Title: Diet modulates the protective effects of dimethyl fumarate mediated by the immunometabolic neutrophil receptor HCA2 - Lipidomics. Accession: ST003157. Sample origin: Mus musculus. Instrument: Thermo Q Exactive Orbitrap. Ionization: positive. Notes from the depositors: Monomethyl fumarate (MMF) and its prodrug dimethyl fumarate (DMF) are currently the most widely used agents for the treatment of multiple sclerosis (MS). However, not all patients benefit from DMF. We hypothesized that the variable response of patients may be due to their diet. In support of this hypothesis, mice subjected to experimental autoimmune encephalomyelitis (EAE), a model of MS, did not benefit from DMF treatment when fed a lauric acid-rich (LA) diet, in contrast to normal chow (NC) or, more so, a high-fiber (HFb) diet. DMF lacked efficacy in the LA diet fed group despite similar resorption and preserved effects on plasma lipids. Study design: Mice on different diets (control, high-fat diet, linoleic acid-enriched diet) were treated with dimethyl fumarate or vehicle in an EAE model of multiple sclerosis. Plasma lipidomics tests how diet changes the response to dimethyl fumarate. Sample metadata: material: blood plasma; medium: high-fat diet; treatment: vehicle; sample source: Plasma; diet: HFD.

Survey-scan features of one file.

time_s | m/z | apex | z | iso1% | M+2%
1342 | 823.516 | 2.2e5 | - | - | -
1342 | 929.894 | 2.2e5 | - | - | -
1342 | 870.761 | 1.5e5 | - | - | -
1344 | 1212.998 | 6.9e5 | 1 | 92 | 41
1344 | 981.886 | 3.7e5 | 1 | 69 | -
1344 | 955.870 | 3.1e5 | 1 | 75 | -
1344 | 1007.903 | 2.6e5 | 1 | 65 | -
1344 | 1217.952 | 2.6e5 | 1 | 82 | -
1344 | 946.791 | 2.4e5 | 1 | 60 | -
1344 | 920.779 | 2.3e5 | 1 | 63 | -
1344 | 837.851 | 2.3e5 | - | - | -
1344 | 841.801 | 2.1e5 | - | - | -
1344 | 902.736 | 1.6e5 | - | - | -
1346 | 920.906 | 3.2e6 | 1 | 65 | 20
1346 | 647.637 | 2.3e6 | 1 | 48 | -
1346 | 925.861 | 2.3e6 | 1 | 65 | 21
1346 | 972.937 | 1.6e6 | 1 | 73 | -
1346 | 977.892 | 7.6e5 | 1 | 74 | -
1346 | 903.881 | 2.3e5 | - | - | -
1348 | 621.622 | 3.0e6 | 1 | 44 | -
1348 | 946.921 | 2.6e6 | 1 | 69 | 23
1348 | 894.891 | 1.7e6 | 1 | 62 | 23
1348 | 951.877 | 1.4e6 | 1 | 65 | 24
1348 | 899.846 | 1.3e6 | 1 | 57 | 20
1348 | 1068.997 | 6.3e5 | 1 | 70 | -
1348 | 316.189 | 5.1e5 | - | - | -
1348 | 676.671 | 2.4e5 | - | - | -
1348 | 579.538 | 2.4e5 | 1 | 34 | -
1348 | 876.877 | 2.1e5 | 1 | 42 | -
1348 | 758.573 | 1.8e5 | 1 | 50 | -
1348 | 902.892 | 1.6e5 | - | - | -
1350 | 650.657 | 3.6e5 | - | - | -
1350 | 1073.952 | 1.6e5 | 1 | 75 | -
1352 | 990.949 | 3.0e6 | 1 | 69 | 26
1352 | 1095.013 | 1.1e6 | 1 | 74 | 32
1352 | 995.905 | 8.1e5 | 1 | 63 | 21
1352 | 1042.981 | 5.2e5 | 1 | 75 | -
1352 | 1099.969 | 3.3e5 | 1 | 71 | -
1352 | 972.884 | 1.7e5 | 1 | 69 | -
1352 | 1047.935 | 1.5e5 | 1 | 84 | -
1353 | 1016.965 | 1.9e6 | 1 | 72 | 28
1353 | 965.937 | 1.1e6 | 1 | 32 | -
1353 | 1021.921 | 6.1e5 | 1 | 67 | 23
1353 | 969.890 | 4.4e5 | 1 | 58 | 18
1353 | 960.940 | 1.8e5 | 1 | 69 | -
1355 | 934.923 | 2.8e5 | 1 | 68 | -
1355 | 939.879 | 2.2e5 | 1 | 68 | -
1357 | 1331.260 | 2.1e6 | 1 | 105 | 52
1357 | 1336.213 | 5.7e5 | 1 | 106 | 58
1357 | 1083.015 | 3.4e5 | 1 | 80 | -
1357 | 901.734 | 2.7e5 | - | - | -
1357 | 913.864 | 2.0e5 | 1 | 55 | -
1359 | 1004.964 | 3.2e5 | 1 | 70 | -
1359 | 1121.028 | 2.7e5 | 1 | 86 | -
1359 | 1056.996 | 2.1e5 | 1 | 82 | -
1359 | 908.908 | 1.8e5 | 1 | 71 | 40
1360 | 1109.029 | 4.8e5 | 1 | 76 | -
1360 | 1113.983 | 1.6e5 | 1 | 82 | 32
1362 | 978.948 | 3.6e5 | 1 | 58 | 18
1363 | 1147.045 | 4.9e5 | 1 | 81 | -
1363 | 1030.980 | 2.7e5 | 1 | 70 | -
1363 | 1000.969 | 2.1e5 | 1 | 75 | -
1363 | 948.883 | 1.8e5 | 1 | 62 | -
1363 | 1152.000 | 1.6e5 | 1 | 83 | -
1365 | 948.938 | 1.2e6 | 1 | 67 | 21
1365 | 953.893 | 9.1e5 | 1 | 62 | 21
1365 | 675.669 | 6.4e5 | 1 | 43 | -
1366 | 1097.028 | 1.5e6 | 1 | 80 | 32
1366 | 649.654 | 9.6e5 | 1 | 50 | 10
1366 | 974.954 | 7.8e5 | 1 | 63 | 23
1366 | 1101.984 | 4.6e5 | 1 | 83 | 33
1366 | 979.909 | 4.5e5 | 1 | 73 | 23
1366 | 1271.097 | 1.9e5 | 1 | 96 | -
1368 | 922.922 | 7.1e5 | 1 | 65 | 22
1368 | 1071.012 | 6.9e5 | 1 | 75 | 27
1368 | 1018.981 | 6.7e5 | 1 | 76 | 27
1368 | 927.877 | 6.1e5 | 1 | 64 | 23
1368 | 677.685 | 2.2e5 | 1 | 42 | -
1368 | 1023.935 | 2.2e5 | 1 | 82 | -
1368 | 1075.967 | 2.0e5 | 1 | 75 | -
1370 | 1123.044 | 1.3e6 | 1 | 83 | 34
1370 | 1127.999 | 4.4e5 | 1 | 82 | 33
1372 | 1044.997 | 6.3e5 | 1 | 77 | 31
1372 | 992.964 | 5.2e5 | 1 | 72 | 24
1372 | 1049.952 | 2.3e5 | 1 | 71 | 21
1372 | 997.920 | 1.6e5 | 1 | 74 | -
1375 | 1111.044 | 7.0e5 | 1 | 72 | 32
1375 | 1399.322 | 2.8e5 | 1 | 114 | 60
1376 | 1115.999 | 2.3e5 | 1 | 80 | 32
1378 | 1149.059 | 3.6e5 | 1 | 81 | -
1378 | 1085.027 | 3.1e5 | 1 | 79 | -
1379 | 1137.059 | 1.7e5 | 1 | 85 | -
1382 | 1175.075 | 2.3e5 | 1 | 80 | -
1384 | 1073.026 | 3.3e5 | 1 | 78 | 30
1384 | 976.969 | 3.0e5 | 1 | 65 | 25
1384 | 981.923 | 2.2e5 | 1 | 74 | 24
1386 | 1125.058 | 1.9e6 | 1 | 80 | 34
1386 | 1099.043 | 9.2e5 | 1 | 77 | 30
1386 | 1130.014 | 6.6e5 | 1 | 81 | 30
1386 | 1103.998 | 3.1e5 | 1 | 79 | 33
1387 | 950.953 | 2.6e5 | 1 | 67 | 20
1387 | 677.685 | 2.3e5 | 1 | 46 | -
1387 | 955.907 | 2.3e5 | 1 | 67 | -
1388 | 1151.073 | 4.4e5 | 1 | 84 | -
1388 | 1047.011 | 2.8e5 | 1 | 79 | 30
1388 | 1156.029 | 1.6e5 | 1 | 89 | 32
1391 | 1020.994 | 4.4e5 | 1 | 64 | 25
1391 | 1025.949 | 1.7e5 | 1 | 72 | 32
1393 | 1113.057 | 2.6e5 | 1 | 87 | 40
1393 | 1087.041 | 2.0e5 | 1 | 71 | 34
1395 | 1139.072 | 2.8e5 | 1 | 71 | 31
1398 | 369.352 | 7.4e6 | 1 | 30 | 4
1398 | 690.620 | 4.5e6 | 1 | 53 | 14
1398 | 874.788 | 3.2e6 | 1 | 54 | -
1398 | 900.804 | 3.2e6 | 1 | 57 | -
1398 | 666.620 | 2.9e6 | 1 | 49 | 15
1398 | 695.576 | 2.3e6 | 1 | 50 | 12
1398 | 876.802 | 1.9e6 | 1 | 52 | 21
1398 | 902.818 | 1.9e6 | 1 | 53 | 29
1398 | 872.774 | 1.7e6 | 1 | 63 | -
1398 | 671.576 | 1.3e6 | 1 | 48 | 19
1398 | 924.802 | 8.8e5 | 1 | 59 | -
1398 | 879.745 | 8.8e5 | 1 | 54 | -
1398 | 905.760 | 8.7e5 | 1 | 61 | -
1398 | 903.746 | 7.9e5 | 1 | 57 | -
1398 | 922.790 | 6.7e5 | 1 | 61 | -
1398 | 926.818 | 6.4e5 | 1 | 58 | -
1398 | 848.773 | 5.3e5 | 1 | 63 | -
1398 | 881.759 | 5.2e5 | 1 | 48 | -
1398 | 907.775 | 5.1e5 | 1 | 51 | -
1398 | 877.731 | 5.1e5 | 1 | 63 | -
1398 | 829.801 | 4.5e5 | 1 | 69 | 14
1398 | 714.620 | 4.1e5 | - | - | -
1398 | 928.834 | 3.9e5 | - | - | -
1398 | 950.818 | 3.5e5 | 1 | 60 | -
1398 | 948.804 | 3.2e5 | - | - | -
1398 | 846.758 | 3.1e5 | 1 | 57 | -
1398 | 850.787 | 3.0e5 | - | - | -
1398 | 929.760 | 3.0e5 | 1 | 60 | -
1398 | 930.848 | 2.2e5 | - | - | -
1398 | 920.774 | 2.2e5 | - | - | -
1398 | 870.758 | 2.1e5 | - | - | -
1398 | 927.747 | 2.0e5 | 1 | 80 | -
1398 | 719.576 | 1.9e5 | - | - | -
1398 | 931.775 | 1.7e5 | - | - | -
1398 | 834.758 | 1.7e5 | 1 | 59 | -
1398 | 853.729 | 1.6e5 | 1 | 71 | -
1402 | 1127.074 | 5.7e5 | 1 | 76 | 39
1404 | 1101.058 | 3.6e5 | 1 | 77 | 34
1404 | 1106.014 | 1.7e5 | 1 | 77 | 23
1405 | 1153.089 | 5.0e5 | 1 | 85 | 36
1405 | 1132.029 | 2.5e5 | 1 | 82 | 37
1405 | 1158.045 | 2.3e5 | 1 | 81 | 31
1423 | 1155.105 | 2.0e5 | 1 | 77 | 35
1466 | 695.575 | 2.2e6 | 1 | 52 | 14
1466 | 874.788 | 1.5e6 | 1 | 56 | -
1466 | 900.803 | 1.4e6 | 1 | 55 | -
1466 | 876.802 | 1.1e6 | 1 | 51 | 20
1466 | 898.788 | 1.0e6 | 1 | 64 | -
1466 | 671.575 | 9.5e5 | 1 | 47 | 16
1466 | 872.772 | 7.0e5 | 1 | 61 | -
1466 | 924.799 | 3.7e5 | 1 | 58 | -
1466 | 896.771 | 3.7e5 | 1 | 62 | -
1466 | 926.819 | 2.9e5 | 1 | 50 | -
1466 | 848.772 | 2.8e5 | 1 | 51 | -
1466 | 1344.161 | 2.8e5 | 1 | 103 | -
1466 | 922.789 | 2.7e5 | - | - | -
1466 | 1320.160 | 2.5e5 | 1 | 100 | -
1466 | 601.520 | 2.4e5 | - | - | -
1466 | 577.520 | 2.1e5 | - | - | -
1466 | 928.834 | 2.0e5 | 1 | 55 | -
1466 | 575.503 | 2.0e5 | - | - | -
1466 | 950.816 | 1.7e5 | - | - | -
1466 | 829.798 | 1.7e5 | - | - | -
1474 | 695.575 | 2.2e6 | - | - | -
1474 | 369.352 | 2.2e6 | 1 | 29 | -
1474 | 690.620 | 1.7e6 | 1 | 53 | 13
1474 | 874.787 | 1.5e6 | 1 | 57 | -
1474 | 900.802 | 1.4e6 | 1 | 57 | -
1474 | 902.818 | 1.1e6 | - | - | -
1474 | 898.788 | 1.1e6 | 1 | 59 | -
1474 | 876.801 | 1.1e6 | 1 | 58 | 20
1474 | 671.575 | 9.5e5 | 1 | 46 | 15
1474 | 872.772 | 7.4e5 | 1 | 59 | -
1474 | 666.619 | 7.0e5 | 1 | 48 | -
1474 | 879.742 | 6.0e5 | 1 | 59 | -
1474 | 896.769 | 4.0e5 | 1 | 61 | -
1474 | 924.799 | 3.6e5 | 1 | 62 | -
1474 | 904.829 | 3.3e5 | 1 | 46 | -
1474 | 926.819 | 3.1e5 | 1 | 55 | -
1474 | 877.728 | 3.0e5 | 1 | 67 | -
1474 | 848.771 | 2.9e5 | 1 | 55 | -
1474 | 922.789 | 2.8e5 | - | - | -
1474 | 1344.160 | 2.7e5 | 1 | 107 | 94
1474 | 904.746 | 2.7e5 | - | - | -
1474 | 1320.162 | 2.3e5 | 1 | 101 | -
1474 | 928.834 | 2.2e5 | 1 | 53 | -
1474 | 829.799 | 2.0e5 | - | - | -
1474 | 850.786 | 1.8e5 | - | - | -
1474 | 601.520 | 1.6e5 | - | - | -
1474 | 950.816 | 1.5e5 | - | - | -
1474 | 929.758 | 1.5e5 | - | - | -
1522 | 1501.422 | 3.3e5 | 1 | 125 | 72
1522 | 1506.376 | 1.9e5 | 1 | 117 | 66
1553 | 1529.452 | 2.6e5 | 1 | 121 | 74
1555 | 1569.484 | 1.9e5 | 1 | 129 | 88
1826 | 369.351 | 7.7e5 | 1 | 28 | -
1826 | 900.802 | 5.5e5 | 1 | 62 | -
1826 | 874.787 | 5.3e5 | 1 | 63 | -
1826 | 898.788 | 5.2e5 | 1 | 59 | -
1826 | 690.619 | 4.7e5 | 1 | 46 | -
1826 | 695.574 | 3.3e5 | 1 | 49 | -
1826 | 872.771 | 3.3e5 | - | - | -
1826 | 902.817 | 3.3e5 | - | - | -
1826 | 903.742 | 2.2e5 | - | - | -
1826 | 905.757 | 2.0e5 | 1 | 54 | -
1826 | 879.741 | 2.0e5 | 1 | 58 | -
1826 | 671.574 | 1.6e5 | - | - | -
1945 | 369.351 | 1.6e5 | - | - | -
2021 | 593.531 | 1.7e5 | - | - | -
2065 | 874.786 | 1.8e5 | 1 | 63 | -
2065 | 876.800 | 1.6e5 | 1 | 63 | 24
2145 | 525.525 | 1.9e5 | - | - | -
2153 | 493.499 | 2.1e5 | - | - | -
2154 | 608.616 | 3.2e5 | - | - | -
2154 | 520.527 | 2.8e5 | - | - | -
2164 | 465.467 | 2.2e5 | - | - | -
2165 | 553.557 | 2.3e5 | - | - | -
2182 | 464.465 | 5.9e5 | - | - | -
2182 | 492.496 | 5.4e5 | - | - | -
2182 | 524.522 | 4.7e5 | - | - | -
2182 | 580.585 | 3.9e5 | - | - | -
2182 | 664.679 | 1.9e5 | - | - | -
2184 | 548.559 | 1.6e5 | - | - | -
2187 | 581.588 | 1.6e5 | - | - | -
2191 | 549.543 | 2.2e5 | - | - | -
2196 | 552.554 | 5.3e5 | - | - | -
2196 | 636.647 | 2.6e5 | - | - | -
2203 | 495.904 | 3.1e5 | - | - | -
2203 | 874.784 | 2.7e5 | - | - | -
2203 | 509.920 | 2.6e5 | - | - | -
2203 | 541.873 | 2.0e5 | - | - | -
2203 | 587.914 | 1.9e5 | - | - | -
2203 | 786.599 | 1.9e5 | 1 | 41 | -
2203 | 527.857 | 1.9e5 | - | - | -
2203 | 495.868 | 1.8e5 | 1 | 15 | -
2203 | 510.506 | 1.8e5 | - | - | -
2203 | 758.568 | 1.8e5 | 1 | 41 | -
2203 | 509.883 | 1.6e5 | - | - | -
2205 | 920.840 | 1.1e6 | 1 | 17 | -
2205 | 852.852 | 1.0e6 | 1 | 14 | -
2205 | 702.862 | 9.8e5 | 1 | 6 | -
2205 | 634.874 | 9.7e5 | 1 | 11 | -
2205 | 716.877 | 9.5e5 | 1 | 12 | -
2205 | 580.903 | 9.4e5 | 1 | 9 | -
2205 | 988.827 | 9.4e5 | 1 | 19 | -
2205 | 566.887 | 9.0e5 | 1 | 11 | -
2205 | 648.890 | 9.0e5 | 1 | 6 | -
2205 | 838.836 | 8.7e5 | 1 | 11 | -
2205 | 256.299 | 8.6e5 | 1 | 19 | -
2205 | 770.849 | 8.6e5 | 1 | 11 | -
2205 | 906.823 | 8.2e5 | - | - | -
2205 | 1056.814 | 8.0e5 | 1 | 18 | -
2205 | 430.912 | 8.0e5 | - | - | -
2205 | 498.900 | 7.8e5 | 1 | 10 | -
2205 | 784.865 | 7.7e5 | 1 | 11 | -
2205 | 974.811 | 7.6e5 | 1 | 23 | -
2205 | 1124.802 | 7.3e5 | 1 | 24 | -
2205 | 444.928 | 6.8e5 | 1 | 8 | -
2205 | 512.915 | 6.5e5 | 1 | 8 | -
2205 | 1042.798 | 6.3e5 | 1 | 18 | -
2205 | 1192.789 | 5.7e5 | 1 | 23 | -
2205 | 1260.776 | 5.1e5 | 1 | 25 | -
2205 | 866.868 | 5.0e5 | - | - | -
2205 | 1110.785 | 4.9e5 | - | - | -
2205 | 1002.844 | 4.8e5 | 1 | 10 | -
2205 | 934.856 | 4.4e5 | 1 | 18 | -
2205 | 1070.831 | 4.3e5 | 1 | 27 | -
2205 | 1206.807 | 3.7e5 | 1 | 35 | -
2205 | 594.918 | 3.5e5 | - | - | -
2205 | 730.893 | 3.5e5 | - | - | -
2205 | 1138.820 | 3.5e5 | 1 | 30 | -
2205 | 1178.773 | 3.4e5 | - | - | -
2205 | 798.881 | 3.2e5 | - | - | -
2205 | 662.905 | 3.1e5 | - | - | -
2205 | 1328.763 | 3.0e5 | - | - | -
2205 | 981.818 | 2.8e5 | - | - | -
2205 | 1274.793 | 2.7e5 | 1 | 37 | -
2205 | 1396.752 | 2.7e5 | - | - | -
2205 | 954.833 | 2.5e5 | - | - | -
2205 | 458.944 | 2.4e5 | - | - | -
2205 | 947.825 | 2.3e5 | - | - | -
2205 | 1246.761 | 2.3e5 | - | - | -
2205 | 743.863 | 2.2e5 | - | - | -
2205 | 913.831 | 2.2e5 | - | - | -
2205 | 1342.782 | 2.2e5 | - | - | -
2205 | 526.931 | 2.1e5 | - | - | -
2205 | 1464.739 | 2.0e5 | - | - | -
2205 | 1022.821 | 2.0e5 | - | - | -
2205 | 1090.806 | 2.0e5 | - | - | -
2205 | 879.839 | 2.0e5 | - | - | -
2205 | 1314.747 | 1.9e5 | - | - | -
2205 | 482.474 | 1.9e5 | - | - | -
2205 | 1478.755 | 1.7e5 | - | - | -
2205 | 1382.735 | 1.7e5 | - | - | -
2205 | 818.858 | 1.6e5 | - | - | -
2205 | 1083.800 | 1.6e5 | - | - | -
2205 | 777.857 | 1.6e5 | - | - | -
2205 | 1532.725 | 1.5e5 | - | - | -
2210 | 411.094 | 2.0e5 | - | - | -
